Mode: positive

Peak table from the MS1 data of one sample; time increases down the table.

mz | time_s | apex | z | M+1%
178.999 | 876 | 1.0e1 | - | -
284.918 | 876 | 2.6e1 | - | -
579.578 | 876 | 5.1e0 | - | -
505.268 | 877 | 2.2e1 | - | -
592.597 | 877 | 1.3e1 | - | -
532.497 | 877 | 9.7e0 | - | -
183.974 | 877 | 9.1e0 | - | -
658.668 | 877 | 6.1e0 | - | -
541.210 | 878 | 2.1e1 | - | -
538.548 | 878 | 1.5e1 | - | -
518.486 | 878 | 1.4e1 | - | -
596.607 | 878 | 1.3e1 | - | -
101.011 | 878 | 1.1e1 | - | -
500.509 | 878 | 8.1e0 | - | -
642.600 | 878 | 7.4e0 | - | -
145.959 | 879 | 2.6e1 | - | -
620.627 | 879 | 1.4e1 | - | -
580.222 | 879 | 6.1e0 | - | -
141.962 | 879 | 2.6e1 | - | -
115.968 | 879 | 1.8e1 | - | -
314.284 | 879 | 1.1e1 | - | -
616.585 | 879 | 7.1e0 | - | -
646.634 | 879 | 6.1e0 | - | -
641.698 | 879 | 5.1e0 | - | -
215.902 | 879 | 4.1e0 | - | -
466.450 | 880 | 2.0e1 | - | -
137.965 | 880 | 1.2e1 | - | -
638.658 | 880 | 8.1e0 | 2 | 100
114.018 | 880 | 7.4e0 | - | -
564.562 | 880 | 2.0e1 | - | -
497.497 | 880 | 6.1e0 | - | -
654.342 | 881 | 2.9e1 | - | -
482.479 | 881 | 1.5e1 | - | -
102.127 | 881 | 1.4e1 | - | -
492.475 | 881 | 1.4e1 | - | -
608.631 | 881 | 1.2e1 | - | -
117.966 | 881 | 1.0e1 | - | -
313.290 | 881 | 3.8e1 | - | -
636.661 | 881 | 1.8e1 | - | -
594.609 | 881 | 1.4e1 | - | -
